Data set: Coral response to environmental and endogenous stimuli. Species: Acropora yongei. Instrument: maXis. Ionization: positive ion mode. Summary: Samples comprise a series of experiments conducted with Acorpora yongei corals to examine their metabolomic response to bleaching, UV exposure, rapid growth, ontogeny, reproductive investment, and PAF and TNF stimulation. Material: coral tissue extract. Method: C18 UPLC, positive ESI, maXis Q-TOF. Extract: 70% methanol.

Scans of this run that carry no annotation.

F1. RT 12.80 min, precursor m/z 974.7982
566.892 100
430.911 96
431.912 58
362.919 47
498.896 37
226.950 32
158.960 30
702.843 23
634.876 20
908.778 20
770.850 19
702.875 19
229.139 18
430.448 17
281.140 16
227.950 15
52.995 13
692.840 13
443.205 13
499.904 13
838.824 13
413.253 12
429.883 12
236.762 12
341.198 12
429.248 12
157.135 11
311.218 11

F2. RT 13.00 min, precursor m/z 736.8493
226.949 100
566.884 38
430.914 27
702.862 26
90.977 24
226.850 22
160.966 18
362.922 17
150.123 16
433.287 16
363.927 15
506.285 15
464.909 15
327.136 14
463.867 14
394.277 14
399.188 14
552.943 13
466.549 13
672.156 13
329.072 13
466.906 13
600.886 13
639.102 13
531.195 13
411.226 12
195.093 12
236.053 11

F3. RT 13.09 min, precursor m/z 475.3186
475.320 100
135.003 18
200.066 13
226.954 12
270.989 10
457.292 10
200.956 9
389.249 9
280.163 8
252.877 8
383.425 6
458.322 6
249.163 5
54.999 5
466.672 3

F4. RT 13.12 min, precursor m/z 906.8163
430.911 100
362.923 76
226.950 68
498.899 65
566.889 42
158.961 39
634.866 16
431.909 15
702.865 10
635.866 9
499.892 9
118.910 8
770.841 8
364.925 8
294.932 8
363.012 7
566.425 7
499.019 7
567.017 6
432.087 6
430.977 6
703.905 6
839.831 6
301.203 5
315.919 5
521.227 5
295.945 5
305.167 5

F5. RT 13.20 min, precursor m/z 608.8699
200.952 100
336.925 31
106.969 15
226.953 15
336.982 11
252.961 10
227.018 10
539.257 9
174.085 9
268.937 9
135.000 9
289.836 8
242.924 8
263.088 8
269.959 8
355.976 8
288.909 7
312.087 7
378.893 7
362.926 7
241.119 7
158.960 6
200.985 6
265.962 6
309.120 6
201.028 6
269.998 6
433.201 6

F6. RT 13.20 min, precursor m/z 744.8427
200.948 100
336.928 87
226.949 60
158.968 36
404.914 24
269.949 23
540.894 22
135.002 21
430.906 19
429.221 19
332.674 18
362.926 18
499.911 17
446.886 17
174.936 17
378.914 17
514.929 17
647.294 16
406.908 16
472.901 16
242.919 15
270.978 15
326.899 15
401.929 14
447.904 14
218.891 14
566.890 14
265.959 14

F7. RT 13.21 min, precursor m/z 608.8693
200.952 100
226.952 45
336.931 38
158.963 21
220.934 21
268.941 16
135.001 14
297.154 14
243.934 13
176.975 12
310.929 11
294.945 11
287.052 11
197.984 10
115.062 10
371.201 10
404.916 10
201.952 9
244.924 9
200.839 9
202.804 9
362.924 9
174.937 9
222.142 9
344.961 9
540.873 8
430.914 8
514.876 8

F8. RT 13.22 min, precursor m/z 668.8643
226.950 100
430.913 56
362.923 30
498.907 27
288.921 25
398.893 25
90.974 24
566.877 23
467.003 23
227.964 22
228.954 22
409.007 21
634.900 21
466.885 20
414.273 19
322.864 18
326.911 18
363.952 18
174.934 18
242.925 18
158.964 18
628.848 18
262.914 17
331.315 17
393.880 16
446.874 16
562.873 15
492.890 14

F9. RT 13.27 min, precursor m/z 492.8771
220.933 100
288.920 32
90.976 20
216.954 19
238.945 18
289.922 15
330.912 14
221.940 14
158.956 13
262.910 13
342.012 12
409.054 12
214.913 11
491.307 11
188.918 10
178.994 10
282.902 9
458.123 9
222.934 8
375.086 7
292.100 6
246.926 5

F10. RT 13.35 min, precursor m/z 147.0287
135.104 100
120.080 36
106.001 36
107.072 32
134.096 28
117.045 22
93.058 15
105.951 12
